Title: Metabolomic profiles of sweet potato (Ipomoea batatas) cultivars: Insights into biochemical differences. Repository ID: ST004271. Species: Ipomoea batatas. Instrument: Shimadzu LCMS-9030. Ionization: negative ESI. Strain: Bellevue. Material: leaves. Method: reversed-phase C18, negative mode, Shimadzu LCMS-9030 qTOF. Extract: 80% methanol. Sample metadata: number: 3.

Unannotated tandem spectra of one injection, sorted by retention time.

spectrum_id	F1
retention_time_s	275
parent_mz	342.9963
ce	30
MZ | Relative
242.025 | 20
254.021 | 12
269.046 | 15
270.016 | 22
285.039 | 16
313.035 | 100
328.061 | 22
//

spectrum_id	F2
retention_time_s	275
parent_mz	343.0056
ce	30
MZ | Relative
242.021 | 26
254.022 | 15
270.017 | 29
285.039 | 20
313.035 | 100
328.061 | 12
//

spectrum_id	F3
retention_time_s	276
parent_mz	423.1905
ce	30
MZ | Relative
285.041 | 4
313.036 | 79
328.059 | 100
343.083 | 26
//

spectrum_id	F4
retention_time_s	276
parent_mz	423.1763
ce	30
MZ | Relative
285.040 | 5
313.036 | 78
328.059 | 100
343.083 | 27
//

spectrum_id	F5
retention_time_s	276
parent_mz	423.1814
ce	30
MZ | Relative
285.041 | 5
313.036 | 76
328.059 | 100
343.083 | 25
//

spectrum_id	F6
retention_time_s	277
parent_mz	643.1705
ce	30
MZ | Relative
161.023 | 9
179.034 | 6
299.008 | 27
395.138 | 7
437.149 | 100
481.138 | 21
519.224 | 17
599.182 | 21
599.251 | 6
643.170 | 11
//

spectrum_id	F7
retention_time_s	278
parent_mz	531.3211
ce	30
MZ | Relative
155.035 | 7
161.025 | 22
173.046 | 100
357.266 | 55
//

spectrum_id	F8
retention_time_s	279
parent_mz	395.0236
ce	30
MZ | Relative
165.018 | 29
255.028 | 21
281.124 | 14
283.026 | 90
284.028 | 15
285.031 | 36
298.048 | 100
300.030 | 32
300.055 | 57
315.050 | 20
//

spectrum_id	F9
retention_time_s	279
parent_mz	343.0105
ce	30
MZ | Relative
269.048 | 33
270.018 | 52
313.037 | 100
328.059 | 28
//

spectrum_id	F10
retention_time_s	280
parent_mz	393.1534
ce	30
MZ | Relative
255.030 | 11
283.025 | 64
283.126 | 4
298.048 | 100
313.072 | 24
//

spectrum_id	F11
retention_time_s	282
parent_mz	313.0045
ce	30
MZ | Relative
255.031 | 43
283.024 | 100
//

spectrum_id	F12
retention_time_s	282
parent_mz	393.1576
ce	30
MZ | Relative
255.030 | 11
283.025 | 69
298.049 | 100
313.072 | 26
//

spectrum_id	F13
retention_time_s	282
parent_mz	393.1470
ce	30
MZ | Relative
255.030 | 13
283.025 | 71
298.049 | 100
313.072 | 24
//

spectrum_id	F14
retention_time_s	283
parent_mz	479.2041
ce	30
MZ | Relative
152.993 | 9
267.196 | 100
293.176 | 35
311.184 | 24
//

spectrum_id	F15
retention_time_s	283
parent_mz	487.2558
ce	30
MZ | Relative
161.025 | 100
//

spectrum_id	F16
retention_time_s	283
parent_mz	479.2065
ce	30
MZ | Relative
152.996 | 6
256.998 | 8
267.196 | 100
293.176 | 33
311.187 | 16
//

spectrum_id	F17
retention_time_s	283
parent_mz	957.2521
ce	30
MZ | Relative
313.072 | 28
393.030 | 100
//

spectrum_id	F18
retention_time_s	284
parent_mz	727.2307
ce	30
MZ | Relative
299.006 | 16
521.206 | 100
565.192 | 37
683.240 | 77
727.225 | 64
//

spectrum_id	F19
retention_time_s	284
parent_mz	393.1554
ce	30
MZ | Relative
255.030 | 11
283.025 | 68
298.049 | 100
298.157 | 4
313.072 | 23
//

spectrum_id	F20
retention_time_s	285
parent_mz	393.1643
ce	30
MZ | Relative
255.030 | 11
283.025 | 65
298.049 | 100
313.072 | 24
//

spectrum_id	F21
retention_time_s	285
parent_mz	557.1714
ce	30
MZ | Relative
161.023 | 16
179.033 | 13
213.043 | 5
256.997 | 29
395.140 | 100
557.171 | 9
//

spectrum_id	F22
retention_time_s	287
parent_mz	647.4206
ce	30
MZ | Relative
133.030 | 4
135.045 | 3
161.024 | 53
179.035 | 12
561.273 | 6
603.282 | 100
//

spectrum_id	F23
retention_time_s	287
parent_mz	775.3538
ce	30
MZ | Relative
431.260 | 30
593.318 | 100
673.631 | 24
739.379 | 83
775.352 | 65
//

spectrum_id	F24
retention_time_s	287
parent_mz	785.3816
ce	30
MZ | Relative
431.271 | 25
593.320 | 100
739.377 | 74
//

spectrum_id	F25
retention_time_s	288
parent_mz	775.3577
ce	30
MZ | Relative
593.320 | 100
669.411 | 18
694.176 | 18
739.375 | 85
775.353 | 40
//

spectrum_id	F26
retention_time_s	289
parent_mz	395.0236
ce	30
MZ | Relative
165.020 | 22
283.024 | 64
285.029 | 26
298.049 | 100
300.029 | 20
300.055 | 70
311.755 | 8
313.072 | 34
315.051 | 23
//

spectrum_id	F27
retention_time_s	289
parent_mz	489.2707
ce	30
MZ | Relative
135.046 | 20
161.024 | 100
//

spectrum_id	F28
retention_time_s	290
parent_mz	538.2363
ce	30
MZ | Relative
161.022 | 61
173.045 | 100
376.072 | 32
433.282 | 42
//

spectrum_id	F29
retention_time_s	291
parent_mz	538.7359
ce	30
MZ | Relative
161.025 | 72
173.046 | 100
434.289 | 35
//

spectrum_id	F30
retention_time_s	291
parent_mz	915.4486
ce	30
MZ | Relative
369.385 | 5
741.394 | 22
915.450 | 100
//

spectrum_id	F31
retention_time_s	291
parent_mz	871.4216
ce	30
MZ | Relative
697.367 | 33
871.422 | 100
//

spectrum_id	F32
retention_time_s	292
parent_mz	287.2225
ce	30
MZ | Relative
287.225 | 100
//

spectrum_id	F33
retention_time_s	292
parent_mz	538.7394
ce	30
MZ | Relative
161.025 | 100
173.044 | 43
384.690 | 29
385.995 | 19
433.281 | 34
434.284 | 73
507.266 | 12
//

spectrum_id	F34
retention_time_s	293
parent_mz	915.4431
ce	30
MZ | Relative
741.390 | 26
915.444 | 100
//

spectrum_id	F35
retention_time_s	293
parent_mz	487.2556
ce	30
MZ | Relative
135.042 | 100
//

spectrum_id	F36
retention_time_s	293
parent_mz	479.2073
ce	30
MZ | Relative
167.011 | 14
267.198 | 100
293.178 | 34
479.203 | 36
//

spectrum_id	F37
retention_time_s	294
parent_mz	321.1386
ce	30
MZ | Relative
305.350 | 100
//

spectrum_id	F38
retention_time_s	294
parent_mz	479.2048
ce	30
MZ | Relative
267.197 | 100
293.178 | 79
//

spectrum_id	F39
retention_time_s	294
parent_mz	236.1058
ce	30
MZ | Relative
177.093 | 100
//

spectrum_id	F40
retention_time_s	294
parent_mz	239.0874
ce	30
MZ | Relative
111.938 | 100
//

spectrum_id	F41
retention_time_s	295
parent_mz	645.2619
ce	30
MZ | Relative
161.024 | 81
163.148 | 12
179.036 | 44
601.269 | 100
//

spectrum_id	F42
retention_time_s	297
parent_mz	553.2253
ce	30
MZ | Relative
127.001 | 100
//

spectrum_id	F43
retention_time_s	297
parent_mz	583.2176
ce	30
MZ | Relative
503.076 | 100
//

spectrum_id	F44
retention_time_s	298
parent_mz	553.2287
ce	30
MZ | Relative
127.001 | 100
143.034 | 17
//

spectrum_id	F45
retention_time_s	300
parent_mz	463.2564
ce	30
MZ | Relative
271.024 | 54
300.030 | 100
301.038 | 35
//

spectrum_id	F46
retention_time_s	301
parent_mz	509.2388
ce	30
MZ | Relative
291.338 | 100
//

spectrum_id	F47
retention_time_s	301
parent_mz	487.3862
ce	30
MZ | Relative
263.049 | 100
//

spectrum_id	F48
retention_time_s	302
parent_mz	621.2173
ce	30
MZ | Relative
127.002 | 82
467.227 | 100
//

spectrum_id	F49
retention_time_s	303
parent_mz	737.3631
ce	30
MZ | Relative
293.213 | 100
359.330 | 11
397.134 | 55
415.146 | 30
//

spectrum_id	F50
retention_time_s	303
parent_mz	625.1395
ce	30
MZ | Relative
300.027 | 86
625.139 | 100
//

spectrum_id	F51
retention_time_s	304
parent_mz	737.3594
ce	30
MZ | Relative
293.213 | 100
415.147 | 38
//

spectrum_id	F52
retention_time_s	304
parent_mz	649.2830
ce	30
MZ | Relative
161.024 | 22
605.299 | 100
//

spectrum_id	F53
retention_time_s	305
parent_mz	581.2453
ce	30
MZ | Relative
239.116 | 51
285.123 | 100
//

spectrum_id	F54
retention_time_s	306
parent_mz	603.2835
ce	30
MZ | Relative
161.025 | 100
603.284 | 70
//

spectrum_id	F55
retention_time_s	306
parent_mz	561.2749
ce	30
MZ | Relative
161.024 | 72
561.271 | 100
//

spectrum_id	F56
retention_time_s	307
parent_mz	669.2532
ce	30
MZ | Relative
201.015 | 100
//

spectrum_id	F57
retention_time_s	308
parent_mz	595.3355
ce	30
MZ | Relative
433.282 | 28
595.336 | 100
//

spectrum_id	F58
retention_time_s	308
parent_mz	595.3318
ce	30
MZ | Relative
467.896 | 7
595.333 | 100
//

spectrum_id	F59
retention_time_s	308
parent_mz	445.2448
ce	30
MZ | Relative
208.690 | 100
//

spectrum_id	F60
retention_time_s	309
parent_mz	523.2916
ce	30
MZ | Relative
161.025 | 62
173.045 | 36
431.248 | 100
449.259 | 77
523.291 | 80
//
